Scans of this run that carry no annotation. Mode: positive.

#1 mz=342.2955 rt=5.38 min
163.0751 [100]
342.2928 [31]
164.0826 [30]
215.1400 [25]
300.1299 [24]
308.1828 [23]
340.2627 [21]
193.0573 [21]
340.1882 [21]
195.0675 [20]
261.1073 [20]
280.8608 [20]
322.2318 [20]
331.1569 [20]
143.9475 [18]
247.1167 [18]
267.1366 [18]
340.1452 [18]
192.0354 [18]
258.1696 [17]
260.2268 [17]
277.1904 [16]
202.8153 [15]
277.1608 [14]
285.1096 [14]
281.2311 [14]
179.1390 [13]
121.1063 [13]

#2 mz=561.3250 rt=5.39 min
561.3279 [100]
559.3281 [99]
387.2405 [56]
559.3012 [44]
543.3049 [41]
558.3025 [31]
165.1348 [30]
266.0903 [30]
229.1975 [28]
291.2082 [28]
374.2401 [28]
213.1218 [27]
545.3420 [27]
547.3769 [26]
437.2471 [26]
481.2481 [26]
117.0710 [25]
360.8876 [25]
125.0951 [25]
373.2273 [25]
349.1877 [24]
383.1950 [24]
443.2188 [24]
549.6750 [24]
265.1302 [24]
388.4559 [24]
403.2018 [24]
246.1479 [23]

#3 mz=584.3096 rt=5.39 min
582.3629 [100]
581.3125 [87]
533.8134 [81]
245.1372 [77]
512.1848 [77]
584.3047 [71]
359.2523 [68]
329.1825 [64]
469.3417 [62]
383.1275 [60]
465.3573 [60]
145.0170 [59]
313.0941 [59]
356.0754 [59]
558.6521 [59]
413.2350 [55]
448.2108 [55]
421.2930 [54]
364.2112 [53]
224.8044 [51]
247.1794 [50]
262.1054 [50]
299.1310 [50]
315.1472 [50]
470.1397 [50]
504.6095 [50]
564.1792 [50]
220.9860 [49]

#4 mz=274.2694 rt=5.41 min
193.9684 [100]
200.1486 [94]
239.0613 [85]
196.0948 [77]
257.2671 [75]
256.2660 [71]
133.9708 [70]
200.0641 [68]
221.1814 [68]
123.0129 [62]
199.0744 [61]
175.1077 [58]
149.1033 [57]
216.0199 [57]
271.1565 [55]
181.1240 [54]
238.2496 [54]
257.2490 [54]
222.1949 [52]
211.9874 [51]
163.1180 [48]
187.0459 [46]
193.1931 [45]
257.2545 [42]
239.2029 [39]
255.1407 [33]
153.0197 [32]
189.1314 [29]

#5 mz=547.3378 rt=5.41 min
529.3323 [100]
387.2391 [85]
189.1067 [80]
545.2966 [75]
309.1588 [68]
544.3279 [64]
337.0692 [63]
545.3377 [63]
359.2383 [59]
209.9810 [58]
285.1772 [58]
420.1746 [55]
351.2359 [54]
195.1873 [52]
502.9970 [51]
155.0998 [50]
415.2282 [50]
413.0855 [49]
500.2733 [49]
408.2374 [48]
449.2102 [48]
512.3364 [48]
171.1246 [46]
199.1333 [46]
227.1232 [46]
292.1907 [46]
414.2230 [46]
227.1502 [45]

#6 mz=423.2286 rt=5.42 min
421.2549 [100]
331.2406 [64]
360.2189 [54]
401.1983 [53]
123.9086 [52]
332.1904 [51]
394.2006 [51]
211.0986 [49]
293.1544 [49]
220.9269 [48]
249.1455 [48]
408.2560 [48]
180.1049 [47]
408.0202 [47]
109.0630 [46]
389.2804 [46]
420.3256 [46]
401.6808 [43]
407.3451 [42]
109.0971 [41]
193.0797 [41]
421.3177 [41]
379.2230 [38]
407.2824 [38]
300.1509 [37]
404.2298 [37]
421.3627 [37]
193.7745 [36]

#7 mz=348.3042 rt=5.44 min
330.3041 [100]
281.1245 [60]
221.0748 [53]
111.0767 [52]
252.0819 [51]
122.0963 [49]
127.0719 [49]
313.1258 [49]
233.0737 [48]
170.2015 [46]
107.0466 [45]
177.0223 [45]
297.1823 [44]
278.1756 [43]
144.9571 [42]
296.7879 [42]
312.2741 [41]
247.2420 [40]
328.2947 [40]
304.9178 [39]
120.9356 [38]
289.1501 [38]
309.9991 [38]
171.0646 [37]
307.2717 [37]
239.1320 [35]
171.8047 [32]
328.0027 [30]

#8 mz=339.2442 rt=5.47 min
337.1051 [100]
337.2361 [30]
277.9431 [13]
316.1902 [13]
337.1959 [13]
317.1713 [11]
272.0385 [11]
145.1032 [11]
303.2690 [11]
297.1548 [10]
163.0034 [10]
125.9060 [10]
337.0578 [10]
229.0317 [9]
336.7875 [9]
247.1824 [8]
322.1961 [8]
180.7811 [8]
270.1706 [8]
289.1873 [8]
317.0792 [8]
179.0778 [8]
294.2012 [8]
243.0722 [7]
319.2839 [7]
323.2294 [7]
335.1876 [7]
151.8793 [7]

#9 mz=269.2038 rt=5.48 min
267.1577 [100]
269.2068 [85]
247.1325 [50]
141.0934 [36]
250.1894 [34]
251.2199 [34]
253.2145 [33]
155.0823 [32]
215.1752 [31]
91.0504 [30]
140.0815 [27]
167.0898 [27]
239.1012 [24]
157.0990 [22]
251.1568 [21]
266.1000 [13]

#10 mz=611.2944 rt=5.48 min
440.7458 [100]
609.3367 [98]
331.2078 [93]
424.6987 [85]
591.3220 [83]
431.6714 [80]
285.0896 [78]
545.2183 [78]
141.0916 [77]
466.1089 [77]
245.0530 [75]
354.2561 [75]
197.0658 [73]
175.0733 [70]
364.2112 [70]
497.5833 [70]
545.3066 [70]
189.0765 [68]
223.1273 [68]
147.0421 [67]
217.0771 [67]
297.1377 [65]
301.1688 [65]
303.1235 [65]
454.2609 [65]
249.0008 [63]
269.8305 [63]
471.2321 [63]

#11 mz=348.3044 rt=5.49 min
329.2246 [100]
328.1757 [58]
264.1361 [54]
319.1595 [49]
342.1563 [48]
205.1178 [47]
137.0638 [46]
346.2227 [44]
312.2846 [43]
323.0113 [43]
346.2847 [40]
276.2502 [38]
330.1184 [38]
191.1099 [37]
234.1049 [37]
252.0977 [36]
330.2943 [35]
248.8972 [34]
284.8712 [34]
265.9345 [33]
298.1919 [31]
307.2543 [29]
333.3665 [24]
249.1076 [22]
346.1921 [21]
111.9869 [15]

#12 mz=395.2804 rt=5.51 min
395.2823 [100]
393.2274 [50]
393.2592 [34]
133.1013 [27]
300.1428 [26]
381.2092 [25]
387.1898 [24]
310.1673 [21]
157.0890 [20]
393.3116 [19]
376.1084 [18]
131.0928 [17]
263.1633 [17]
380.2228 [17]
279.1557 [16]
358.2004 [16]
291.1232 [15]
377.2248 [15]
378.2809 [15]
327.2929 [15]
310.2339 [15]
345.2669 [15]
359.2333 [15]
349.1276 [14]
375.2520 [14]
393.1538 [14]
291.2013 [13]
352.0792 [13]

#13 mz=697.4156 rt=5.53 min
695.3737 [100]
695.3350 [97]
643.9907 [80]
414.2674 [72]
238.1144 [71]
243.1407 [68]
365.1996 [68]
509.3330 [68]
551.2815 [67]
467.3431 [65]
246.1417 [64]
290.1529 [64]
652.4075 [64]
97.1096 [62]
277.1442 [62]
283.7873 [61]
429.2227 [59]
553.2881 [59]
665.3578 [59]
379.2456 [58]
316.2116 [57]
445.2745 [57]
601.3345 [57]
684.3752 [57]
179.0699 [55]
345.2079 [55]
653.2669 [55]
227.1261 [54]

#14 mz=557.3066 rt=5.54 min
555.2420 [100]
387.2095 [77]
555.3514 [63]
195.1371 [60]
271.1269 [60]
277.1773 [59]
288.0446 [56]
157.0891 [53]
448.1435 [53]
509.2656 [52]
352.6771 [48]
401.2818 [48]
491.3960 [48]
493.1536 [48]
512.3560 [48]
233.1740 [47]
306.1424 [47]
368.6805 [47]
383.2094 [47]
193.1266 [46]
399.2412 [45]
419.2488 [45]
233.0737 [44]
245.1474 [44]
308.2040 [44]
495.0648 [44]
263.1861 [43]
147.9874 [42]

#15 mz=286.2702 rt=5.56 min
268.2628 [100]
106.0512 [18]
107.0837 [17]
286.2672 [14]
158.0935 [14]
269.2705 [14]
250.2548 [12]
233.2227 [11]
284.1563 [11]
123.1167 [10]
167.1385 [10]
197.1917 [10]
270.0106 [5]

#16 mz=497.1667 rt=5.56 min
261.1140 [100]
495.2950 [98]
312.1582 [91]
229.0469 [86]
425.8113 [81]
427.8138 [81]
477.2833 [79]
163.0137 [76]
296.1883 [76]
419.2368 [74]
479.3466 [72]
493.7683 [69]
267.1695 [67]
309.1483 [67]
463.2775 [67]
400.2619 [66]
142.0840 [64]
244.0913 [64]
279.2357 [64]
495.2466 [64]
459.2678 [62]
97.0488 [60]
277.1774 [59]
294.9427 [59]
336.2219 [59]
338.1443 [59]
407.2005 [59]
460.1469 [59]

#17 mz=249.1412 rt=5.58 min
237.0835 [100]
135.0649 [96]
152.8965 [88]
227.8495 [78]
230.1567 [73]
109.0617 [71]
125.9843 [71]
203.0564 [57]

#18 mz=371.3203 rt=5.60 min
268.2621 [100]
371.3228 [47]
269.2685 [21]
191.1539 [13]
184.1714 [12]
254.0734 [11]
339.1548 [11]
129.0747 [11]
333.2174 [10]
164.1897 [10]
280.7074 [10]
329.1281 [9]
215.0729 [9]
369.2631 [9]
147.1169 [9]
163.1762 [9]
268.1265 [9]
332.1429 [9]
138.1354 [9]
193.1569 [9]
101.9462 [8]
109.1011 [8]
340.1599 [8]
254.2431 [8]
353.2789 [7]
369.1313 [7]
199.1022 [7]
355.3169 [7]

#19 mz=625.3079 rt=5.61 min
623.4084 [100]
445.8497 [82]
143.1034 [79]
227.1312 [77]
437.2215 [75]
123.0879 [74]
217.0946 [71]
420.2557 [70]
163.1152 [66]
493.1930 [66]
119.0149 [64]
337.2405 [64]
570.4697 [62]
609.3105 [62]
325.2651 [60]
432.2875 [60]
107.0815 [58]
492.8880 [58]
453.1669 [57]
623.2096 [57]
159.1211 [56]
228.1289 [56]
247.1011 [56]
442.1717 [56]
225.0729 [55]
245.1464 [55]
315.2000 [55]
601.4999 [55]

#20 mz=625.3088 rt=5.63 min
623.3450 [100]
373.1611 [64]
337.1088 [60]
622.3508 [57]
87.9978 [54]
263.0598 [50]
134.0535 [50]
545.8128 [50]
619.3546 [50]
313.1889 [49]
435.2346 [49]
330.2447 [48]
81.9226 [46]
562.3364 [46]
282.1430 [44]
501.8006 [44]
609.3599 [44]
335.1238 [43]
401.6642 [43]
385.2220 [42]
492.8834 [42]
257.1057 [41]
591.3456 [40]
97.1036 [39]
205.0264 [39]
437.2133 [39]
583.3433 [39]
125.0943 [38]

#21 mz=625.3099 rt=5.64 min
465.2194 [100]
125.0986 [86]
606.3371 [83]
205.0293 [79]
590.3055 [76]
318.3065 [75]
595.2629 [75]
111.0787 [73]
622.3502 [73]
99.0669 [71]
572.3107 [71]
591.3553 [71]
200.1426 [68]
383.2479 [67]
591.2344 [67]
551.2949 [65]
337.9169 [63]
512.2518 [63]
340.2736 [62]
622.8566 [62]
248.1335 [60]
587.4366 [60]
288.8047 [59]
452.2350 [59]
229.0888 [57]
424.3457 [56]
463.2296 [56]
437.2405 [54]

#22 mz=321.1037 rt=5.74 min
263.2051 [100]
243.1125 [87]
319.1869 [83]
219.1080 [81]
276.1078 [77]
224.1749 [75]
277.2168 [75]
177.0963 [66]
207.0921 [64]
279.2386 [62]
319.2802 [57]
191.9085 [55]
321.1079 [53]
157.1064 [43]
174.2000 [43]
217.1591 [36]
275.1528 [36]
178.8008 [28]
217.8254 [26]

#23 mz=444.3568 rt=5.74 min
325.2758 [100]
282.1397 [85]
442.7869 [79]
135.1203 [76]
184.0741 [76]
217.1649 [74]
411.2867 [74]
167.0868 [66]
266.0154 [66]
354.9417 [65]
422.9365 [63]
436.6559 [63]
190.1260 [61]
260.1208 [58]
303.1164 [58]
402.1431 [58]
442.3389 [56]
206.9117 [55]
219.0933 [55]
233.0188 [53]
233.1129 [53]
326.2780 [53]
393.1732 [47]
426.3694 [47]
347.1702 [45]
401.2136 [45]
377.2323 [40]
442.2259 [39]

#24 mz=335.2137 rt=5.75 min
333.2014 [100]
303.1198 [76]
250.1546 [69]
327.2098 [63]
226.9459 [61]
177.8334 [56]
127.8654 [55]
204.1041 [55]
333.1656 [55]
174.0975 [54]
161.0980 [51]
181.0113 [49]
285.8864 [48]
281.1844 [45]
291.2011 [45]
333.2318 [45]
239.1749 [44]
333.3263 [42]
228.1318 [41]
323.0611 [41]
332.3023 [41]
171.1842 [39]
247.1823 [39]
156.0901 [38]
226.1879 [37]

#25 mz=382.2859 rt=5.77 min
132.1033 [100]
173.0776 [75]
380.2617 [75]
380.1833 [62]
365.2756 [61]
282.1466 [58]
313.1012 [58]
103.0606 [56]
337.2444 [56]
233.1253 [54]
363.2471 [54]
355.0920 [51]
380.1986 [51]
380.2130 [49]
225.0073 [48]
253.2113 [45]
87.9811 [43]
367.2144 [43]
340.0977 [39]
123.0791 [33]
263.0762 [33]
243.1003 [32]
231.2874 [19]

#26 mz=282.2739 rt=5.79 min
282.2768 [100]
252.2692 [16]
264.2631 [16]
265.2729 [11]
111.0894 [8]
109.0992 [8]
267.0003 [7]
228.2825 [7]
252.8790 [7]
145.1321 [7]
253.2653 [7]
168.1125 [7]
125.0967 [7]
191.2009 [7]
151.1028 [6]
247.2390 [6]
123.0814 [6]
239.1352 [6]
243.0973 [5]
265.2146 [5]
139.1151 [4]
249.1863 [4]
277.9268 [4]
236.8814 [4]
170.0510 [4]
225.1119 [3]
254.8833 [3]
151.1616 [3]

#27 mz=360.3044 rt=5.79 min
360.3098 [100]
255.2283 [23]
220.2175 [10]
109.0680 [9]
168.1200 [9]
225.1627 [9]
263.1700 [9]
342.3038 [9]
201.1466 [8]
323.2870 [8]
218.1254 [8]
150.1112 [8]
179.1046 [8]
218.9875 [8]
328.2589 [8]
132.1009 [7]
295.1923 [7]
123.0416 [7]
130.0830 [7]
217.1447 [7]
327.2679 [7]
291.1506 [6]
227.0602 [6]
254.8642 [6]
134.1044 [6]
201.1720 [6]
273.1791 [6]
302.0885 [5]

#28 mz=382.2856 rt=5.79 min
297.1688 [100]
375.6997 [100]
362.2048 [87]
337.2007 [85]
237.0775 [78]
214.1168 [76]
227.1262 [76]
188.1090 [75]
293.2123 [75]
221.0275 [73]
221.8568 [73]
365.2415 [71]
366.2426 [69]
230.0813 [64]
362.2882 [64]
289.0894 [58]
298.1955 [58]
363.2397 [56]
114.0900 [55]
263.9455 [55]
345.2339 [47]
312.7985 [42]
342.2338 [31]
276.9157 [29]
357.1693 [22]
321.2575 [18]
312.9041 [15]

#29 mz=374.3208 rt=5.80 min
374.3247 [100]
255.2296 [57]
95.0844 [14]
245.1809 [14]
328.1579 [14]
330.1656 [14]
372.1358 [14]
200.9265 [14]
256.2328 [14]
261.1044 [13]
144.0002 [13]
109.1013 [12]
365.1921 [12]
233.0768 [12]
254.2545 [11]
225.1418 [11]
213.1568 [11]
372.3278 [11]
149.0596 [10]
255.0676 [10]
135.1135 [9]
162.1382 [9]
149.1470 [9]
331.1609 [8]
317.2000 [4]

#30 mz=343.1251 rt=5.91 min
163.0741 [100]
318.1754 [72]
153.0935 [54]
323.2045 [51]
230.2050 [50]
305.1089 [48]
301.1718 [46]
105.0328 [45]
341.2613 [40]
158.8953 [39]
126.8324 [35]
300.1714 [35]
239.2089 [33]
299.1757 [33]
319.1844 [32]
191.0989 [29]
325.2293 [29]
163.9297 [28]
296.2532 [28]
233.1800 [27]
283.0735 [25]
341.1924 [25]
325.2617 [21]
326.2028 [21]
321.1717 [18]
209.2288 [13]

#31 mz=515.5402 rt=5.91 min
258.2780 [100]
442.2263 [15]
181.1667 [15]
358.6828 [15]
245.1402 [14]
494.3475 [14]
513.3200 [13]
223.1363 [13]
247.0636 [13]
259.2812 [13]
373.6999 [13]
112.0943 [12]
139.1361 [12]
173.0540 [12]
341.2549 [11]
129.0679 [11]
257.9491 [11]
205.0694 [11]
497.3391 [11]
240.2724 [10]
307.1949 [10]
499.2941 [10]
512.3423 [10]
393.2486 [9]
477.2569 [9]
231.1179 [9]
258.0898 [9]
285.1097 [9]

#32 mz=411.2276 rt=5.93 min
411.2336 [100]
409.1929 [16]
343.1249 [11]
386.7632 [9]
129.0589 [8]
227.1861 [7]
344.1510 [7]
223.1660 [6]
254.2005 [6]
387.1390 [6]
345.1376 [6]
290.6921 [6]
336.1853 [6]
157.1065 [6]
261.0882 [6]
211.1130 [6]
259.2743 [6]
209.1367 [5]
333.1813 [5]
289.7733 [5]
161.1411 [5]
171.0594 [5]
391.1359 [5]
409.2565 [5]
214.2187 [5]
353.6907 [5]
368.1838 [5]
373.1269 [5]

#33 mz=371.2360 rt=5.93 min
371.2404 [100]
255.2376 [28]
227.1298 [25]
316.1974 [19]
311.1372 [17]
171.0995 [16]
301.1205 [16]
202.1301 [15]
305.1020 [15]
172.1191 [15]
311.3603 [15]
337.2663 [14]
172.0631 [14]
307.2264 [13]
313.1188 [13]
258.8002 [12]
355.1821 [12]
127.1082 [11]
299.7303 [11]
369.2616 [10]
274.0581 [10]
353.1370 [10]
312.1229 [9]
218.2576 [9]
116.0953 [9]
229.8880 [8]
285.1300 [3]

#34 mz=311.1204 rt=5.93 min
142.9378 [100]
109.0576 [65]
246.1916 [64]
293.2155 [62]
149.0904 [59]
127.0723 [55]
275.2443 [55]
116.0653 [51]
203.1756 [50]
99.0095 [49]
98.9858 [46]
292.1770 [46]
215.0877 [45]
227.1261 [43]
309.1682 [42]
263.1609 [32]
309.1237 [32]
227.0721 [28]
260.7538 [28]
291.8335 [27]
308.2354 [20]
143.9333 [11]

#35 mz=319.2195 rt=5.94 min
319.2205 [100]
299.1728 [21]
220.1052 [21]
165.0939 [16]
146.8106 [16]
231.1330 [15]
261.1107 [15]
151.0636 [14]
317.1233 [13]
317.1693 [13]
105.0339 [12]
300.1611 [12]
150.0648 [12]
301.2242 [12]
300.2991 [11]
287.0860 [11]
305.1577 [11]
137.0592 [10]
282.2737 [9]
317.3171 [8]

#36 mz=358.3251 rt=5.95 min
322.3134 [100]
340.3303 [38]
323.3163 [37]
323.3016 [28]
162.1305 [26]
249.1453 [26]
112.0543 [24]
299.1620 [23]
314.1622 [23]
356.1993 [22]
135.0973 [21]
111.9006 [21]
278.1428 [21]
292.2621 [21]
93.0555 [20]
125.0566 [20]
149.0984 [20]
161.0653 [20]
197.0463 [20]
259.2711 [20]
292.1906 [19]
122.0677 [19]
273.0836 [19]
301.1862 [19]
303.2826 [18]
323.2930 [18]
242.8707 [17]
310.2305 [17]

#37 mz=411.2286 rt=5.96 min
411.2318 [100]
343.1273 [37]
409.2043 [26]
368.6843 [26]
343.1557 [23]
91.0504 [23]
408.3176 [22]
189.8628 [19]
307.2718 [19]
393.7382 [19]
313.1153 [19]
280.2309 [17]
386.2388 [17]
409.2794 [17]
327.2282 [16]
344.1252 [16]
365.1425 [15]
360.1847 [15]
376.2784 [15]
123.0725 [14]
345.1450 [13]
311.1075 [13]
393.2210 [12]
375.7767 [11]
391.2462 [11]
409.0982 [11]
283.1003 [6]
327.1022 [6]

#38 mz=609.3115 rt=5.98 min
337.0927 [100]
591.3803 [69]
422.2046 [64]
420.2275 [63]
353.0922 [61]
367.2602 [60]
497.7522 [57]
207.1153 [54]
270.1904 [53]
338.1149 [53]
277.1409 [52]
607.3361 [52]
165.1118 [49]
606.3134 [48]
607.3713 [48]
139.0775 [46]
343.1401 [45]
108.0125 [43]
147.1194 [43]
171.1011 [43]
353.2305 [43]
423.2972 [43]
433.3065 [43]
283.2678 [42]
277.2171 [41]
589.3734 [41]
422.2414 [40]
521.2288 [39]

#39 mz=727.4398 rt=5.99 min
725.3981 [100]
485.2561 [54]
691.4435 [53]
269.0955 [52]
718.9103 [49]
321.0256 [48]
452.1298 [47]
619.2316 [47]
645.3956 [47]
161.8165 [46]
228.9505 [46]
231.1300 [46]
318.1968 [46]
467.3431 [45]
541.3077 [45]
227.2011 [44]
295.0042 [44]
366.1663 [44]
415.2240 [43]
518.2703 [43]
675.2626 [43]
135.0788 [42]
285.1771 [42]
351.2172 [42]
709.4584 [42]
471.4872 [41]
575.2769 [41]
724.9313 [41]

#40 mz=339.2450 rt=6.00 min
337.1064 [100]
339.2489 [46]
275.1467 [9]
263.2476 [9]
223.1365 [7]
337.2279 [7]
152.1126 [7]
321.3111 [7]
105.0340 [7]
161.0958 [6]
243.1067 [6]
336.9779 [6]
191.2394 [6]
265.2114 [6]
299.1633 [6]
319.1883 [6]
221.1193 [6]
326.0054 [5]
326.9117 [5]
336.3607 [5]
263.1216 [5]
301.1553 [5]
220.1437 [5]
301.1829 [5]
300.1682 [5]
317.1751 [5]
213.1249 [4]
279.1992 [4]

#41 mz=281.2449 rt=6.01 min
279.1935 [100]
237.1787 [21]
265.1758 [21]
269.1185 [21]
279.1526 [20]
279.2358 [19]
221.1548 [18]
167.0999 [17]
169.1516 [16]
235.1325 [16]
265.2535 [15]
266.9028 [7]
279.1194 [6]

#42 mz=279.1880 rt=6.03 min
279.1876 [100]
277.1814 [32]
117.0581 [31]
125.1279 [31]
137.0965 [31]
221.1460 [31]
240.0256 [27]
219.1761 [27]
138.9837 [23]

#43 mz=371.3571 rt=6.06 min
282.2825 [100]
371.3614 [80]
255.2282 [26]
105.0197 [24]
335.2007 [24]
329.1790 [23]
254.2545 [22]
355.2610 [22]
318.1933 [21]
283.2826 [20]
312.9111 [20]
320.6548 [20]
344.6719 [20]
225.1746 [19]
261.1237 [19]
105.0727 [18]
274.9617 [18]
369.2540 [17]
311.1918 [16]
331.6645 [15]
369.2272 [15]
369.2923 [15]
225.2224 [14]
268.2571 [14]
353.2231 [14]
293.1134 [11]
294.3687 [10]
283.3181 [8]

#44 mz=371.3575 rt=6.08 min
282.2779 [100]
369.2611 [28]
85.1075 [22]
352.1950 [22]
255.2360 [20]
158.0960 [19]
243.0103 [18]
283.2889 [18]
231.1088 [17]
261.1142 [17]
90.0882 [16]
310.1218 [16]
333.1740 [16]
249.0793 [16]
311.1882 [15]
288.9234 [14]
301.2138 [14]
127.0790 [13]
282.1299 [13]
293.3041 [13]
369.1965 [13]
323.8597 [12]
211.1043 [11]
369.1277 [11]
277.2204 [9]
278.8599 [5]

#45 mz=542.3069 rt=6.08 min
539.0547 [100]
390.1996 [99]
535.2629 [90]
540.6364 [88]
215.9145 [87]
520.2934 [87]
526.3076 [85]
280.2709 [82]
539.2422 [81]
149.1810 [79]
105.0645 [78]
495.3748 [78]
525.9697 [73]
511.5048 [72]
192.8860 [70]
501.3331 [70]
509.9973 [70]
353.2005 [69]
501.5069 [67]
525.3810 [66]
535.7557 [66]
227.1290 [64]
431.3076 [64]
520.0660 [64]
283.1672 [61]
443.2775 [61]
525.3217 [61]
483.2193 [60]

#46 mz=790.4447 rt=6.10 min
787.4191 [100]
661.3286 [90]
724.4091 [90]
156.9617 [81]
775.4441 [77]
787.9686 [75]
311.1388 [66]
526.0696 [66]
367.2407 [65]
478.2658 [64]
278.1488 [61]
788.9129 [61]
479.2979 [60]
788.0143 [60]
327.1342 [58]
714.2953 [58]
776.4346 [56]
726.8185 [55]
759.9572 [55]
787.4880 [55]
521.2690 [52]
367.1759 [51]
393.2206 [51]
529.5128 [51]
788.4496 [51]
788.5002 [51]
770.4289 [50]
576.3221 [49]

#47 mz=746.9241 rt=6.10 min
746.9341 [100]
744.4384 [35]
743.9464 [34]
735.9150 [29]
743.4022 [28]
745.3694 [25]
677.6896 [24]
171.0931 [22]
378.2651 [21]
483.2451 [21]
702.9465 [21]
615.3736 [20]
728.3217 [20]
261.1458 [20]
227.1288 [19]
744.5359 [19]
745.2007 [19]
484.3746 [19]
613.3510 [18]
305.2095 [18]
451.3128 [18]
577.3355 [18]
693.9256 [18]
743.6835 [18]
212.1175 [17]
291.1841 [17]
483.3501 [17]
562.3553 [17]

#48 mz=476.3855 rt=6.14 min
283.2643 [100]
368.7489 [81]
107.0877 [80]
474.2403 [71]
215.1371 [69]
259.1427 [68]
449.2392 [67]
333.2028 [64]
474.2914 [64]
219.1346 [61]
408.9208 [61]
185.1451 [59]
242.1545 [59]
202.9627 [55]
343.1250 [55]
405.1691 [55]
258.9874 [53]
284.2685 [52]
438.1837 [51]
428.1762 [49]
406.1644 [48]
207.1008 [47]
392.1479 [47]
221.1545 [44]
404.1733 [44]
219.0815 [43]
240.9790 [43]
443.2437 [43]

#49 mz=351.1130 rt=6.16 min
233.2529 [100]
197.0099 [92]
136.0868 [80]
285.2878 [78]
195.9637 [72]
280.9342 [72]
228.0327 [70]
263.1730 [67]
313.1833 [64]
166.0029 [63]
295.2810 [63]
129.0837 [61]
227.8554 [59]
349.2019 [59]
335.1750 [58]
349.1535 [58]
251.2135 [56]
331.1995 [55]
333.3628 [55]
207.0980 [53]
271.1366 [53]
346.6921 [52]
349.2354 [47]
261.2135 [45]
331.3091 [39]
348.2355 [34]
348.3135 [33]
279.1822 [25]

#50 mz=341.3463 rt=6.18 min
296.2958 [100]
163.0775 [48]
297.2907 [48]
163.0390 [39]
286.1761 [37]
325.0068 [35]
105.0301 [34]
321.1681 [30]
311.1496 [28]
339.2095 [28]
236.8629 [28]
273.1658 [28]
314.0880 [28]
159.1187 [27]
279.1458 [27]
267.2669 [26]
295.1921 [24]
339.1143 [23]
116.1510 [22]
213.0782 [21]
320.8971 [21]
121.0998 [19]
164.0801 [19]
219.0169 [18]
263.8419 [18]
238.0160 [17]
339.3456 [17]
290.0443 [15]

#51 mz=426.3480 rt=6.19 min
357.1323 [100]
389.3311 [90]
373.1883 [84]
108.0911 [81]
308.2808 [79]
407.2564 [79]
264.1135 [76]
127.0072 [72]
395.2087 [65]
201.0307 [63]
308.1865 [62]
390.6990 [59]
247.1356 [57]
179.1311 [56]
307.2637 [56]
409.3317 [56]
359.2560 [54]
423.1824 [50]
410.4116 [49]
132.0928 [47]
255.0007 [46]
353.9415 [46]
421.5136 [46]
259.0564 [44]
336.2655 [44]
421.7057 [44]
418.0636 [43]
372.7425 [41]

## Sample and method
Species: Homo sapiens
Acquired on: maXis
Preparation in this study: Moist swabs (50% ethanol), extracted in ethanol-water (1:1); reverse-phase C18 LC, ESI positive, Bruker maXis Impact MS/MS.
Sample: method: electrospray ionization (positive), C18 reverse phase, maXis Impact; clinical group: healthy; extract: ethanol-water (1:1); material: skin swab
Title: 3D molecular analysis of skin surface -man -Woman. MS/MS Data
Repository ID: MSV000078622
